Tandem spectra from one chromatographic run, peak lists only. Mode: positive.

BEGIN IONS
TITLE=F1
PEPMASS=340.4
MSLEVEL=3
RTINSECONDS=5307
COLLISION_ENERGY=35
107.0 181
108.5 167
122.1 484
134.9 209
137.0 131
149.2 247
150.2 184
164.2 142
178.1 370
191.1 141
224.3 208
247.5 131
248.2 631
266.3 999
END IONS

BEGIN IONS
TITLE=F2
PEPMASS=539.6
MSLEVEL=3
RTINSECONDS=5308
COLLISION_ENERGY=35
313.6 46
425.4 40
451.6 50
503.7 225
521.5 999
END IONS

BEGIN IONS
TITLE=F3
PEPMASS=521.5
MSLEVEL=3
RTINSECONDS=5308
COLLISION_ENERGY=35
273.2 106
321.3 145
379.2 222
395.4 105
403.8 108
409.4 144
419.4 139
423.5 116
433.4 515
437.6 335
439.9 233
461.5 127
496.1 131
503.6 999
END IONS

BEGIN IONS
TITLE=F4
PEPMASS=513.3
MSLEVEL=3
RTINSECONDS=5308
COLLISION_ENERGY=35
297.2 53
298.4 156
316.4 120
359.5 157
469.3 231
470.4 999
484.5 46
END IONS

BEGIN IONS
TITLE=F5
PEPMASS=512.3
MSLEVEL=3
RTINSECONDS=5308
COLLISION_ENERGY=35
297.3 86
315.2 185
345.3 69
358.3 63
469.4 999
END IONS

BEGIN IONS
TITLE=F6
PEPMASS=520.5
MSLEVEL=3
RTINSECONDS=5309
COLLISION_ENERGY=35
184.1 138
404.2 78
502.5 999
END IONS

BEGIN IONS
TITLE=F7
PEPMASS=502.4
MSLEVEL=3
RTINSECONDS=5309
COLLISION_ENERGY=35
170.9 252
443.4 999
END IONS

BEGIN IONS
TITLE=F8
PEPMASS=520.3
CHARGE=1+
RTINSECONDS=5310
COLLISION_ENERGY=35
184.0 152
502.5 999
END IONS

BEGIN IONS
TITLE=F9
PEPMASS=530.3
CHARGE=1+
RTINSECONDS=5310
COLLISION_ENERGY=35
389.4 525
469.4 135
512.3 999
END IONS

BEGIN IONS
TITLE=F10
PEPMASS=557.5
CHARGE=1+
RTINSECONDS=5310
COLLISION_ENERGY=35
273.3 42
331.4 43
369.4 67
401.5 41
415.4 82
437.4 45
451.5 52
473.5 56
487.6 50
503.4 88
521.4 767
539.4 999
END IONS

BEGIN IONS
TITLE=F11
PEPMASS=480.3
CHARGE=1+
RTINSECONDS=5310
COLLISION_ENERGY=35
339.3 228
340.4 495
420.3 49
462.4 531
463.3 999
END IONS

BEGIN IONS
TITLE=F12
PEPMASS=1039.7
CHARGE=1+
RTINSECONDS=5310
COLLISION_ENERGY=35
502.5 298
520.4 999
534.4 152
623.4 123
END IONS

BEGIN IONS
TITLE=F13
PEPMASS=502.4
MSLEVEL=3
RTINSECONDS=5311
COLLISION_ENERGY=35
443.3 999
END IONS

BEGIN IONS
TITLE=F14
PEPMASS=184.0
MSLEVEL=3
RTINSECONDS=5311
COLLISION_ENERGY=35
60.0 132
71.0 92
85.4 56
86.0 999
104.2 111
119.6 98
125.0 689
159.8 41
164.9 52
END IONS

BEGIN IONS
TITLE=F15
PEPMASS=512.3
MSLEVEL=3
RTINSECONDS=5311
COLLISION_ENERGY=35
177.3 53
287.5 64
297.3 165
306.1 45
315.3 192
358.4 136
469.3 999
494.5 57
END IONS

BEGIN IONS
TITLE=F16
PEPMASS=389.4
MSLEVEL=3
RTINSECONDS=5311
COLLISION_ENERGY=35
116.9 363
128.8 510
131.2 405
133.0 428
145.0 543
175.1 440
191.3 360
203.3 821
217.2 779
242.9 381
297.4 999
307.6 467
330.8 351
361.0 357
END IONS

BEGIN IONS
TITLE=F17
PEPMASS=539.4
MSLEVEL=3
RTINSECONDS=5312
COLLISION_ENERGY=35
281.4 41
503.5 193
521.4 999
522.0 60
END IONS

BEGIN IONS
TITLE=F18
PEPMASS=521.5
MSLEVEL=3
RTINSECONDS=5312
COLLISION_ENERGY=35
253.4 274
305.2 188
321.4 245
365.0 314
367.7 357
391.4 385
395.4 521
397.7 182
409.5 274
423.4 278
437.3 275
451.3 619
453.4 293
503.6 999
END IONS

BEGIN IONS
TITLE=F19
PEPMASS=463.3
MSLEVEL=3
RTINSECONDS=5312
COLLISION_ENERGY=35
266.0 131
309.3 125
340.7 42
365.5 46
419.1 188
420.2 999
445.3 123
END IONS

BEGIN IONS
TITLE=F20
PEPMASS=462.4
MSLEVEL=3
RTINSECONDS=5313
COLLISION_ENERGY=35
192.7 75
282.4 526
308.3 161
309.4 66
419.5 999
END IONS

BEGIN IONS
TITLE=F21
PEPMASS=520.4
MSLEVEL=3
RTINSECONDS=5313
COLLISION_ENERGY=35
184.1 214
502.4 999
END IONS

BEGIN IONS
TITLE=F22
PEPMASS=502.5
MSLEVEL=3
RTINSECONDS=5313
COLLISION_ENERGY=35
163.0 45
275.8 44
443.4 999
END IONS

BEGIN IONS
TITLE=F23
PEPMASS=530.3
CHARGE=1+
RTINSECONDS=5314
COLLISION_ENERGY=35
315.3 44
389.4 566
469.4 141
512.3 999
END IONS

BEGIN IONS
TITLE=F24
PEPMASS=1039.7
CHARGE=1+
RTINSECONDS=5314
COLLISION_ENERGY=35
502.5 356
520.3 999
534.4 75
623.3 104
980.6 44
END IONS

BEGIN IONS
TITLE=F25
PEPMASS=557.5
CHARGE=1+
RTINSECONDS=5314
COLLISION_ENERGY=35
383.4 47
387.4 66
401.5 105
409.5 70
415.5 90
423.4 106
437.4 56
459.5 61
473.5 54
487.4 86
503.5 120
521.4 999
539.5 998
END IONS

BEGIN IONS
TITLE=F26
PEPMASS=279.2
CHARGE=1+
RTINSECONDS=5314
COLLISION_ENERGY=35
95.0 135
123.0 146
137.0 139
150.9 127
163.2 125
165.1 163
179.0 147
181.1 141
195.0 212
209.1 319
219.1 103
223.1 223
243.2 709
261.2 999
END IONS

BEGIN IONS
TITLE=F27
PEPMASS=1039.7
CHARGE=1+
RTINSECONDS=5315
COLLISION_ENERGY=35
502.5 245
503.5 176
520.4 999
521.4 537
534.6 70
623.3 83
624.5 103
END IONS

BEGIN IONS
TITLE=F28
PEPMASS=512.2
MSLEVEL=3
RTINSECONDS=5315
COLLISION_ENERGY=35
297.4 137
315.3 210
329.5 44
358.4 137
469.4 999
END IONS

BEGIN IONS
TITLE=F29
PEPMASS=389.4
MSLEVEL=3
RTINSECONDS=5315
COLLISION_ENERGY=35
119.2 422
130.9 307
161.1 293
185.0 442
189.2 401
201.2 380
203.2 365
213.0 435
217.0 362
227.3 548
231.1 280
297.4 822
315.3 465
371.5 999
END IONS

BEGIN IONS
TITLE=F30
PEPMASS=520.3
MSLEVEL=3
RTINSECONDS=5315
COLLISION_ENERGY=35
184.1 341
502.4 999
END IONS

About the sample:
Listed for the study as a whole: food metagenome, blank sample
Instrument: LTQ-FT (Thermo Fisher Scientific)
This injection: organism: food metagenome; food: Pork hum
Study: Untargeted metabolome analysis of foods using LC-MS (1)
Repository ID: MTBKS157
